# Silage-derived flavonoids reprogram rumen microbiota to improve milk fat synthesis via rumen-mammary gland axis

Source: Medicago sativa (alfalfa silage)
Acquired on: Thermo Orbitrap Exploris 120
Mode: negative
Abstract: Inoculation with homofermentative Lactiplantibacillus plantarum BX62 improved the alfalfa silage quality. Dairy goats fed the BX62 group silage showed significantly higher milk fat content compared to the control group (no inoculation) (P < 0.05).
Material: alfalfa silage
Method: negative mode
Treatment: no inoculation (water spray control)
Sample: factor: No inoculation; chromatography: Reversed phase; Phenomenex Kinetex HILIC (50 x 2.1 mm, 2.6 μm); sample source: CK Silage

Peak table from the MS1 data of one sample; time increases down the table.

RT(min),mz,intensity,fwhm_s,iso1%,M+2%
3.92,1087.491,1.3e6,4,64,-
3.92,609.746,1.3e6,6,-,-
3.92,205.122,1.0e6,3,-,-
3.93,487.196,5.0e6,6,30,-
3.93,429.248,3.1e6,5,28,-
3.93,315.159,2.3e6,3,-,-
3.93,209.094,2.1e6,6,-,-
3.93,271.060,1.6e6,3,-,-
3.93,359.278,1.5e6,5,-,-
3.93,377.244,1.4e6,5,-,-
3.93,999.475,1.3e6,3,119,-
3.93,389.206,1.3e6,3,-,-
3.93,343.284,1.2e6,3,-,-
3.93,615.387,1.2e6,4,-,-
3.93,273.169,1.1e6,6,-,-
3.93,635.414,1.1e6,6,-,-
3.94,379.260,7.4e6,4,20,29
3.94,573.253,6.2e6,6,56,-
3.94,343.166,4.2e6,5,19,32
3.94,401.289,3.7e6,4,20,-
3.94,341.231,2.9e6,6,19,-
3.94,867.434,1.8e6,4,66,-
3.94,406.279,1.8e6,4,-,-
3.94,671.390,1.6e6,3,34,-
3.94,1000.497,1.6e6,4,60,-
3.94,428.301,1.4e6,4,-,-
3.94,617.403,1.1e6,4,-,-
3.94,433.316,1.1e6,3,-,-
3.94,368.169,1.1e6,3,-,-
3.94,341.151,2.4e6,3,-,-
3.94,255.065,1.6e6,3,-,-
3.94,415.065,1.1e6,6,-,-
3.94,320.152,1.1e6,3,-,-
3.94,536.234,1.0e6,5,-,-
3.94,443.227,9.4e5,7,-,-
3.95,955.957,2.9e6,3,-,-
3.95,956.979,2.8e6,3,30,-
3.95,367.206,2.5e6,7,24,-
3.95,659.471,2.4e6,3,38,-
3.95,802.422,1.6e6,3,78,-
3.95,993.477,1.5e6,4,-,-
3.95,411.219,1.5e6,4,63,-
3.95,235.133,1.2e6,7,-,-
3.95,644.303,1.1e6,4,-,-
3.95,934.474,9.7e5,4,72,-
3.95,295.154,4.9e6,3,16,-
3.95,426.284,4.3e6,4,29,-
3.95,361.164,4.1e6,3,24,-
3.95,453.142,2.6e6,5,24,-
3.95,495.210,1.8e6,4,57,-
3.95,639.444,1.2e6,5,-,-
3.95,419.242,1.2e6,3,-,-
3.96,911.423,5.1e6,3,50,17
3.96,661.486,1.3e6,4,44,-
3.96,926.951,1.3e6,3,-,-
3.96,1097.514,1.1e6,3,70,-
3.96,697.448,1.1e6,5,-,-
3.96,359.162,1.0e6,5,-,-
3.97,463.224,4.1e6,4,56,-
3.97,357.263,3.8e6,5,27,-
3.97,897.446,3.6e6,5,57,15
3.97,925.477,2.5e6,4,-,-
3.97,553.409,1.5e6,4,-,-
3.97,404.210,1.3e6,4,-,-
3.97,1026.483,1.3e6,3,107,-
3.97,451.202,1.1e6,2,-,-
3.97,933.440,9.1e5,4,111,-
3.97,237.149,6.1e6,3,14,-
3.97,350.245,5.9e6,5,22,33
3.97,253.049,4.0e6,3,18,-
3.97,367.224,3.1e6,4,22,-
3.97,359.177,2.6e6,23,-,-
3.97,372.274,2.3e6,6,-,-
3.97,322.201,2.3e6,4,-,-
3.97,394.243,1.9e6,4,-,-
3.97,404.300,1.6e6,3,-,-
3.97,330.006,1.5e6,5,-,-
3.97,319.154,1.5e6,5,-,-
3.98,474.284,6.6e6,4,29,-
3.98,448.219,4.4e6,4,53,-
3.98,449.326,1.4e6,3,-,-
3.98,348.229,1.2e6,4,-,-
3.98,314.269,9.8e5,4,-,-
3.98,362.196,9.1e5,3,-,-
3.99,414.224,5.8e6,4,41,-
3.99,447.095,2.8e6,4,20,-
3.99,347.198,2.8e6,6,-,-
3.99,257.175,2.7e6,5,-,-
3.99,781.435,1.9e6,4,41,-
3.99,239.059,6.3e6,3,-,-
3.99,829.456,6.2e6,6,45,14
3.99,291.195,5.6e6,6,21,-
3.99,223.027,5.3e6,3,-,-
3.99,262.144,4.1e6,3,15,-
3.99,459.204,1.8e6,4,-,-
3.99,321.006,1.2e6,4,-,-
3.99,405.203,1.1e6,4,-,-
3.99,437.253,1.1e6,12,-,-
3.99,74.157,9.3e5,4,-,-
3.99,780.423,9.2e5,5,-,-
